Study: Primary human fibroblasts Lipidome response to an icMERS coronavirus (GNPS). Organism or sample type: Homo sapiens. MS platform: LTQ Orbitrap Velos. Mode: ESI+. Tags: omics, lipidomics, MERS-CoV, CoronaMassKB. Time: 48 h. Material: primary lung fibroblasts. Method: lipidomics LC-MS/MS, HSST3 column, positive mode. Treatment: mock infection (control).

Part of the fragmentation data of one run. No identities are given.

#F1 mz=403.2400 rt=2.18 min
386.184: 28.5
385.201: 100.0
371.381: 5.2
368.230: 28.3
367.389: 18.2
362.254: 6.8
360.426: 4.3
359.254: 29.9
358.313: 16.9
357.435: 6.1
345.073: 12.0
329.265: 5.9
328.139: 13.5
322.146: 7.1
319.272: 7.2
315.194: 9.4
311.262: 5.1
305.069: 21.9
303.303: 10.4
299.127: 12.9
283.162: 5.7
277.343: 7.5
274.945: 4.3
256.194: 4.4
255.241: 4.5
223.144: 6.6
199.078: 4.9
197.000: 5.0
193.104: 4.8
191.070: 10.3
183.015: 8.1
177.021: 8.2
166.089: 5.0
163.183: 4.6
123.148: 4.0
97.075: 5.6

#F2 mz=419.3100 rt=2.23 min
406.760: 7.1
401.302: 36.2
390.293: 6.8
383.319: 17.4
374.351: 4.0
373.256: 13.6
363.237: 7.0
359.188: 8.1
356.259: 6.2
345.297: 6.5
335.061: 5.4
333.341: 4.6
331.074: 7.8
307.298: 4.9
293.246: 47.8
289.154: 5.6
275.117: 100.0
274.203: 5.2
233.096: 5.8
149.087: 6.3
127.084: 51.7
85.081: 8.2

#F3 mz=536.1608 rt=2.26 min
415.035: 45.0
359.027: 15.3
344.975: 19.2
341.017: 9.0
326.965: 5.0
299.061: 100.0
281.050: 59.5
239.094: 6.2
223.063: 10.9
221.083: 10.8
167.055: 14.1
149.044: 51.1

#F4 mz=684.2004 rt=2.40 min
475.002: 6.8
429.087: 38.7
418.994: 7.1
400.984: 10.1
359.027: 100.0
355.069: 64.6
341.017: 52.3
299.061: 15.9
285.009: 18.6
281.050: 10.5
239.094: 21.7
225.042: 30.6
223.063: 6.5
221.083: 33.1
167.055: 9.5
149.044: 27.6

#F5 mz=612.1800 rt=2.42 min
491.053: 4.2
420.992: 8.3
417.034: 13.3
402.982: 13.8
401.983: 4.1
357.067: 100.0
356.070: 40.7
355.069: 64.1
346.975: 5.8
301.058: 14.7
300.061: 7.8
299.061: 15.4
287.006: 20.6
286.009: 7.4
285.009: 25.3
283.048: 9.3
282.053: 4.7
281.051: 12.5
241.091: 8.3
240.095: 4.2
239.094: 20.5
223.080: 10.9
222.084: 8.6
221.084: 30.0
167.055: 7.4
149.044: 24.7

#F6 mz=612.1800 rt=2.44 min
595.239: 7.8
579.142: 6.8
373.137: 4.5
357.087: 100.0
356.107: 34.5
355.093: 52.1
283.092: 4.3

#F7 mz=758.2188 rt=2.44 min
503.107: 4.5
475.006: 5.5
429.088: 15.6
415.035: 55.3
359.028: 76.2
355.069: 44.3
344.975: 18.4
341.017: 37.3
326.965: 4.5
299.061: 100.0
285.009: 13.9
281.051: 64.9
239.094: 21.3
225.042: 33.2
223.062: 4.7
221.084: 38.0
167.055: 17.2
149.044: 64.9

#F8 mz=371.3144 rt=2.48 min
362.771: 7.9
356.086: 7.3
355.167: 47.9
354.245: 6.2
353.221: 21.5
259.116: 100.0
241.162: 18.2
147.063: 22.7
133.053: 4.2
129.069: 17.1

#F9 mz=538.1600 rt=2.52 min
505.106: 6.8
417.033: 81.3
416.036: 15.2
415.034: 6.6
361.025: 21.2
360.027: 6.6
359.027: 8.2
346.973: 28.1
345.975: 7.3
344.975: 7.9
343.014: 12.3
342.018: 4.4
341.020: 4.2
328.961: 7.5
301.058: 100.0
300.061: 39.5
299.061: 85.1
283.048: 57.4
282.051: 23.4
281.050: 51.5
241.088: 5.1
239.094: 7.0
225.058: 6.9
223.064: 11.4
221.084: 11.2
169.052: 5.1
167.055: 23.4
151.041: 22.3
150.043: 8.0
149.044: 84.5
147.065: 4.5

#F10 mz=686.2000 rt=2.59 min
476.996: 7.5
431.086: 54.6
430.086: 11.7
429.087: 25.8
420.996: 9.4
419.998: 7.5
418.996: 8.0
402.981: 13.8
361.025: 98.8
360.028: 45.5
359.028: 100.0
357.066: 66.0
356.069: 29.0
355.068: 50.5
343.015: 51.8
342.017: 29.7
341.017: 45.9
301.058: 14.5
299.061: 22.9
287.006: 15.3
286.010: 7.5
285.008: 24.1
281.049: 11.5
241.090: 6.6
239.094: 30.0
227.039: 13.9
226.042: 12.1
225.042: 48.2
223.078: 14.2
222.084: 17.1
221.084: 48.6
215.127: 11.2
167.054: 19.8
151.042: 11.2
149.044: 54.5
106.892: 7.3

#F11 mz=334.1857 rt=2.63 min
325.810: 10.7
325.178: 6.3
317.210: 90.2
316.211: 100.0
302.274: 18.1
299.133: 47.9
298.173: 6.8
290.283: 19.2
289.209: 6.6
287.136: 9.7
284.216: 4.4
278.000: 5.9
274.227: 9.9
271.227: 16.7
270.209: 9.5
260.203: 7.3
253.196: 5.9
234.169: 4.4
219.159: 5.2
217.217: 4.5
215.119: 5.2
171.167: 12.9
169.064: 16.4
167.136: 6.2
157.131: 6.5
155.177: 7.9
153.079: 11.1
139.067: 4.5
123.013: 9.9
115.111: 5.2
113.077: 6.0
111.054: 6.3
109.071: 9.7
101.088: 12.3
99.130: 9.1
97.057: 14.4

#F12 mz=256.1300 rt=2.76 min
239.107: 6.0
238.125: 19.0
237.114: 5.1
196.131: 20.8
195.129: 12.2
174.151: 100.0

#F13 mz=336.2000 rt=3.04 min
319.148: 82.8
318.153: 100.0
304.149: 4.9
301.124: 26.9
300.179: 9.9
291.208: 9.9
290.225: 5.0
285.210: 4.8
269.194: 4.4
261.163: 7.4
251.081: 38.1
243.212: 4.6
201.119: 13.0
173.196: 4.7
169.141: 30.2
155.104: 6.8
141.084: 5.9
139.120: 9.1
131.046: 5.6
123.114: 22.3
115.035: 16.8
113.066: 6.3
101.040: 14.2
99.098: 5.5
97.056: 7.4

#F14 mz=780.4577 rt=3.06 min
184.073: 4.7
177.111: 14.0
175.096: 4.1
173.080: 8.0
155.070: 26.1
137.059: 7.9
133.086: 100.0
131.070: 11.8
129.054: 9.8
125.059: 12.3
117.091: 4.5
113.059: 7.2
111.044: 26.7
99.044: 38.6
95.049: 5.3

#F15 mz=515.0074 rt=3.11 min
268.998: 58.5
186.995: 100.0
104.992: 35.7

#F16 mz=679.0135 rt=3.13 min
268.998: 75.0
186.995: 100.0
104.992: 36.4

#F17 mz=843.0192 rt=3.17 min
761.015: 38.2
679.809: 4.3
679.003: 100.0
597.012: 6.5
515.038: 21.6

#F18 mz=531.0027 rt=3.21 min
268.998: 26.6
226.987: 100.0
202.968: 4.8
186.995: 25.3
144.984: 19.8
104.992: 11.1

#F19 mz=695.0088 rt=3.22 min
390.994: 11.5
308.989: 6.8
284.972: 9.3
268.998: 59.9
226.987: 100.0
202.969: 4.2
186.995: 19.8
144.985: 7.7
128.953: 5.3
104.992: 5.7

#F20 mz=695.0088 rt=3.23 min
651.056: 100.0
637.055: 33.3
613.099: 8.6
531.065: 18.3

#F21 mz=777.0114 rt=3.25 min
768.613: 4.7
760.422: 4.7
759.540: 13.0
758.537: 5.0
748.133: 8.0
747.419: 7.7
745.089: 9.3
741.538: 5.1
738.745: 7.3
733.072: 100.0
731.872: 8.8
719.079: 47.9
717.374: 10.8
716.548: 5.2
700.999: 7.3
695.241: 11.9
689.408: 10.0
677.384: 5.4
663.326: 4.7
651.431: 4.3
645.529: 5.6
615.319: 5.0
613.699: 4.0
613.044: 27.5
589.398: 8.3
521.450: 5.3
513.060: 4.5
473.382: 4.3
446.359: 5.8
441.343: 6.6
383.237: 5.7
313.187: 4.8

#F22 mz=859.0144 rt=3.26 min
850.587: 34.2
841.651: 100.0
840.544: 30.4
829.849: 46.1
827.551: 30.0
825.386: 20.5
814.932: 35.6
813.539: 17.9
811.449: 19.7
807.772: 36.8
801.641: 18.9
800.964: 93.2
799.767: 30.4
798.399: 20.6
785.764: 36.5
777.171: 31.5
764.944: 25.7
757.669: 28.3
726.506: 42.1
717.738: 18.5
667.612: 37.2
653.523: 37.2
649.379: 40.3
647.514: 22.5
643.359: 20.2
629.387: 33.9
626.572: 28.6
613.479: 46.5
542.551: 33.8
537.296: 28.8
526.428: 30.7
509.314: 31.3
507.328: 25.2
492.242: 22.5
455.326: 23.0
441.213: 22.4

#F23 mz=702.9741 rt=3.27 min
694.177: 15.5
687.037: 9.6
685.602: 10.5
684.602: 6.0
673.907: 11.7
671.296: 11.7
659.146: 14.7
645.275: 14.9
643.505: 27.3
629.519: 7.3
627.141: 9.5
621.097: 100.0
615.396: 14.6
573.391: 16.4
572.397: 8.0
570.442: 8.1
559.160: 5.7
539.027: 55.9
529.273: 16.8
524.993: 6.5
515.535: 5.6
513.422: 10.4
497.317: 8.0
493.370: 5.9
467.410: 5.3
457.366: 7.2
419.342: 8.3
415.326: 11.8
412.404: 6.9
367.312: 8.0
353.205: 8.6
329.322: 5.4
325.265: 8.9
295.331: 8.7
267.237: 5.6
197.069: 7.7

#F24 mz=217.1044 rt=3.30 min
200.150: 61.8
199.141: 100.0
198.114: 18.2
189.231: 15.8
188.081: 5.0
187.156: 66.0
185.205: 12.8
183.132: 6.0
173.075: 22.6
172.066: 29.0
170.213: 5.0
158.039: 5.4
157.093: 17.2
156.055: 47.3
155.165: 62.2
153.049: 15.5
152.156: 6.0
138.079: 63.4
137.087: 4.9
134.926: 9.4
125.142: 7.4
123.114: 6.8
111.120: 13.6
101.052: 4.5
98.046: 84.6
86.110: 4.4
83.027: 30.3

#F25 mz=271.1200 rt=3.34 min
197.078: 40.8
189.048: 4.8
140.143: 6.1
137.057: 9.5
128.953: 100.0
125.021: 4.8
123.041: 12.5
104.992: 4.7

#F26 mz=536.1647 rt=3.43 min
415.036: 46.6
359.028: 16.5
344.976: 19.5
341.017: 7.9
326.965: 5.4
299.061: 100.0
281.051: 57.5
239.094: 6.9
223.063: 10.1
221.084: 10.3
167.055: 13.9
149.045: 50.7

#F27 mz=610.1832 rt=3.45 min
418.994: 8.1
415.035: 10.6
400.984: 10.7
355.069: 100.0
344.975: 4.7
299.061: 22.4
285.009: 27.1
281.050: 12.3
266.998: 4.3
239.094: 15.4
221.084: 26.7
167.055: 4.8
149.044: 17.0

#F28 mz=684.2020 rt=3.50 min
475.000: 5.3
429.088: 37.5
418.995: 6.7
400.983: 10.8
359.027: 100.0
355.069: 61.9
341.017: 51.1
299.061: 19.5
285.009: 19.6
281.050: 11.0
239.094: 20.7
225.042: 28.5
223.062: 6.4
221.083: 31.8
167.055: 9.4
149.044: 30.2

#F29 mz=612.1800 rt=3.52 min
420.992: 20.9
419.990: 5.9
418.989: 6.1
417.035: 10.4
402.981: 30.0
401.983: 10.7
400.983: 7.1
357.066: 100.0
356.069: 36.5
355.069: 59.6
346.974: 16.8
345.976: 6.4
344.976: 5.4
301.058: 36.4
300.061: 17.1
299.061: 39.4
287.006: 63.3
286.009: 36.5
285.009: 84.6
283.048: 15.8
282.050: 9.9
281.050: 27.6
268.995: 9.4
267.998: 5.3
266.998: 12.3
241.090: 14.5
240.094: 10.4
239.094: 35.9
225.043: 9.0
223.080: 25.3
222.084: 15.5
221.083: 63.6
167.055: 18.0
151.041: 12.2
150.044: 8.2
149.044: 69.0

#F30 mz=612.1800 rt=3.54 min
595.296: 9.7
579.273: 8.3
373.190: 5.6
357.099: 100.0
356.118: 36.5
355.104: 52.6
281.064: 5.5
221.123: 4.3

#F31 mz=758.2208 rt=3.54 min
474.998: 4.1
429.087: 15.8
415.035: 48.6
359.027: 72.5
355.068: 39.0
344.975: 17.9
341.017: 34.3
299.061: 100.0
285.009: 12.9
281.050: 55.8
239.094: 25.1
225.042: 29.9
221.083: 34.8
167.055: 17.6
149.044: 61.5

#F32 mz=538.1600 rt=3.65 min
505.105: 6.6
417.033: 82.7
416.035: 12.6
415.036: 11.2
361.025: 22.9
360.027: 5.1
359.027: 10.6
346.973: 28.8
345.976: 8.5
344.975: 10.3
343.014: 9.3
341.018: 5.5
328.961: 5.9
301.058: 100.0
300.061: 42.0
299.061: 82.9
283.047: 64.5
282.050: 24.1
281.050: 49.4
241.091: 6.2
239.094: 7.2
225.053: 5.0
223.064: 15.0
221.084: 11.4
169.051: 6.2
167.055: 23.6
151.041: 22.9
150.043: 11.9
149.044: 81.4
147.065: 4.9

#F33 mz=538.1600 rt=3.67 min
521.177: 100.0
520.083: 5.3
505.128: 36.3
283.102: 11.9
281.100: 7.7

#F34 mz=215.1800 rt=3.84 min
198.194: 21.2
197.176: 28.0
185.184: 17.0
183.198: 4.3
182.174: 30.9
181.148: 7.2
169.206: 4.2
159.122: 10.4
157.145: 6.5
156.157: 100.0
155.128: 9.0
140.170: 6.1
138.162: 66.0
127.099: 5.5
123.110: 31.5
116.087: 21.5
100.096: 6.2
99.100: 10.5
97.107: 32.1
74.108: 95.6

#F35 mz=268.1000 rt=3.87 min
136.061: 100.0

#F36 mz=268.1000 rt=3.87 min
251.175: 48.8
250.178: 25.0
249.239: 5.1
236.185: 6.0
210.163: 8.0
209.117: 13.0
208.203: 4.7
197.179: 8.2
180.149: 4.2
136.035: 100.0

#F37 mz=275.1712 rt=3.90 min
258.101: 100.0
257.099: 30.7
240.059: 25.4
233.198: 5.6
217.172: 5.3
171.135: 8.2
59.052: 90.2

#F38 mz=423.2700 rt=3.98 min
423.269: 52.4
415.844: 5.6
414.849: 100.0
407.092: 5.0
406.283: 18.3
405.276: 51.6
391.453: 11.6
387.346: 9.7
377.291: 4.4
365.324: 22.4
363.313: 21.6
359.265: 6.2
349.228: 6.4
342.187: 4.1
335.253: 4.1
329.237: 6.4
309.253: 8.1
299.259: 4.1
239.129: 6.6
223.099: 13.8
215.042: 4.6
210.184: 5.8
207.102: 6.7

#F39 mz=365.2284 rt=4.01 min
348.205: 23.2
347.251: 100.0
346.395: 11.1
333.183: 22.6
330.276: 8.0
329.206: 9.4
321.295: 9.5
320.330: 7.0
307.182: 23.8
305.280: 13.1
302.240: 20.0
291.354: 8.2
283.217: 7.2
281.276: 7.1
277.277: 11.3
275.187: 4.1
265.243: 6.6
263.326: 5.9
261.205: 4.7
252.226: 6.4
251.167: 8.9
248.291: 6.4
247.176: 6.5
245.197: 4.3
237.238: 4.2
235.188: 6.4
233.145: 8.2
227.179: 11.8
221.204: 4.6
211.198: 5.3
207.212: 6.0
183.169: 9.2
151.121: 5.9
100.072: 5.9

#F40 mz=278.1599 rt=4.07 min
261.121: 44.0
260.159: 66.2
250.144: 12.1
246.187: 16.0
243.093: 50.4
237.244: 10.3
236.121: 4.5
235.239: 4.5
234.068: 5.4
233.206: 4.1
232.130: 8.0
222.123: 6.6
218.219: 10.2
215.072: 83.7
204.125: 13.2
201.144: 9.4
195.136: 4.5
192.178: 100.0
187.236: 4.8
181.132: 9.8
174.159: 19.1
143.039: 7.2
129.106: 24.4
125.033: 13.6
115.075: 6.1
59.073: 17.2
